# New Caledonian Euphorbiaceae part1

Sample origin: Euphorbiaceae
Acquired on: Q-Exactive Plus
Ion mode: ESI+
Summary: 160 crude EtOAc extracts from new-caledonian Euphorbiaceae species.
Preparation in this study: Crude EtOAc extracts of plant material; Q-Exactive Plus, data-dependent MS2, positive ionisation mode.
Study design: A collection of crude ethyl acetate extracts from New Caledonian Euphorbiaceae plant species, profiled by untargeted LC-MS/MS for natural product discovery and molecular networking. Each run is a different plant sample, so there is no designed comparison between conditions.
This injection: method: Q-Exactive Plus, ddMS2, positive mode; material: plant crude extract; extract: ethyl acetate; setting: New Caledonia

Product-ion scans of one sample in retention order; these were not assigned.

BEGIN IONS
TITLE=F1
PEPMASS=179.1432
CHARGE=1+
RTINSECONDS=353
55.0550 221
67.0549 814
69.0705 180
79.0548 552
81.0341 155
81.0704 999
83.0497 416
83.0861 269
85.0652 66
91.0547 460
93.0704 483
95.0496 106
95.0860 848
97.0652 402
97.1015 72
105.0703 256
107.0859 157
109.0650 95
109.1015 185
111.0806 103
113.0964 123
119.0858 438
121.1013 109
133.1013 326
135.1169 129
155.9747 125
161.1326 353
179.1431 796
END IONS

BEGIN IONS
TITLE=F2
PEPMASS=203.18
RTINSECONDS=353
55.0548 48
67.0548 60
69.0704 135
79.0547 32
81.0704 299
83.0860 46
84.9601 29
91.0547 123
93.0703 103
95.0859 537
96.0891 33
105.0701 510
107.0858 265
109.1014 446
110.1046 29
117.0699 38
119.0857 307
121.1013 206
123.1169 123
133.1012 392
134.1047 30
135.1171 42
147.1168 930
148.1203 83
161.1324 273
175.1482 115
188.0831 58
203.1794 999
END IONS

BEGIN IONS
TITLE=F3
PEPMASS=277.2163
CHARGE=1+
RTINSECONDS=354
55.0549 159
57.0706 62
67.0548 282
69.0704 199
71.0861 149
79.0547 450
81.0704 432
83.0860 160
91.0545 146
93.0703 999
95.0859 321
97.1016 65
99.0808 71
105.0702 184
107.0858 564
109.1016 101
119.0856 126
121.1013 363
133.1012 157
135.1168 411
147.1165 167
149.1324 206
161.1324 133
163.1481 93
171.1166 65
175.1482 48
185.1319 64
277.2159 170
END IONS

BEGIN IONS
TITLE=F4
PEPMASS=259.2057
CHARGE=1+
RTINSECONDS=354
55.0549 153
57.0707 154
69.0705 159
71.0861 121
81.0704 160
83.0860 203
91.0547 169
93.0701 113
95.0860 133
105.0702 973
117.0701 391
119.0859 173
129.0700 295
131.0856 437
133.1012 157
143.0855 652
145.1011 238
147.1168 755
157.1012 224
159.1168 189
161.1324 999
171.1167 197
173.1324 584
185.1324 471
189.1273 516
199.1482 484
241.1950 304
259.2054 363
END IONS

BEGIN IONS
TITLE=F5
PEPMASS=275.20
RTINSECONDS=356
55.0548 45
67.0547 54
69.0704 93
81.0704 92
91.0546 65
93.0702 115
95.0859 105
105.0701 134
107.0859 78
109.1013 69
111.0806 264
119.0857 118
121.1013 87
123.0805 76
131.0858 80
133.1011 121
135.0804 178
135.1166 48
145.1011 76
147.1167 125
159.1169 96
163.1116 59
171.1167 74
173.1324 51
181.1219 59
191.1429 999
192.1462 107
275.2001 153
END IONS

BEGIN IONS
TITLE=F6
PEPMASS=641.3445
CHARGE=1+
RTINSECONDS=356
67.0549 5
259.0630 12
341.1718 120
342.1761 16
347.1513 14
348.1487 38
349.1451 27
365.1624 7
366.1583 29
367.1555 39
641.3442 999
END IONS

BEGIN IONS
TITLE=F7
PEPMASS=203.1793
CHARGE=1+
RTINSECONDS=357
55.0550 49
57.0705 46
67.0548 74
69.0705 153
79.0546 35
81.0704 382
83.0861 48
91.0545 133
93.0702 137
95.0859 468
105.0701 528
106.0735 42
107.0858 263
109.1014 383
119.0856 447
121.1012 275
123.1168 106
133.0650 68
133.1011 453
134.1041 37
135.1167 62
147.1167 989
148.1200 107
159.1164 40
160.1238 41
161.1324 285
175.1480 115
203.1793 999
END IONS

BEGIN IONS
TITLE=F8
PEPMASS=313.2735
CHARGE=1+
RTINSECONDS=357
55.0549 84
57.0342 280
57.0706 999
58.0739 30
67.0548 124
69.0705 154
71.0861 691
72.0894 23
81.0704 217
83.0860 181
85.1016 424
89.0601 58
93.0702 23
95.0859 343
97.1015 107
103.0755 42
109.1014 164
111.1170 23
123.1168 55
253.1219 22
257.2465 36
282.1236 21
313.2735 103
END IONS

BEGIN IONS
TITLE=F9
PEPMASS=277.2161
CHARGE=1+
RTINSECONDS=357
55.0550 327
57.0705 135
67.0548 796
69.0705 682
71.0861 254
79.0548 611
81.0340 780
81.0704 853
83.0497 275
83.0860 216
91.0547 303
93.0703 999
95.0495 699
95.0859 399
105.0702 288
107.0858 600
109.0651 151
109.1014 297
119.0856 284
121.1013 250
133.1012 320
135.1167 242
147.1167 252
149.1321 146
151.1116 419
161.1322 207
165.1274 319
277.2162 531
END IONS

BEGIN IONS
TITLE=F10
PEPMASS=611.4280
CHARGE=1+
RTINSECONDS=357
317.2088 999
318.2126 126
335.2065 916
336.2094 186
353.2175 246
354.2199 28
END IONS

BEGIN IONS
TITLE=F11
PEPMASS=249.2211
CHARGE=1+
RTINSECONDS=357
55.0549 441
57.0706 136
67.0548 760
69.0705 968
79.0547 355
81.0340 999
81.0704 878
83.0496 344
83.0860 198
91.0547 177
93.0703 420
95.0495 847
95.0859 464
97.1015 274
105.0702 266
107.0858 308
109.0651 241
109.1014 345
119.0858 136
121.1014 244
123.1170 173
133.1012 307
135.1169 114
147.1167 123
151.1117 778
165.1274 331
179.1430 155
249.2211 487
END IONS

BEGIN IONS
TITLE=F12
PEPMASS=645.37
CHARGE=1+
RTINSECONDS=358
157.0159 175
170.9950 213
173.0108 155
174.9899 411
179.0364 116
181.0520 311
185.0105 271
189.0057 735
195.0314 216
199.0264 561
201.0421 287
203.0211 214
209.0465 133
217.0365 117
273.0625 166
281.0685 185
282.0760 171
283.0836 126
295.0842 464
296.0909 252
297.0990 286
309.0993 537
349.1448 146
350.1508 135
351.1467 999
352.1484 126
368.1588 123
369.1569 496
END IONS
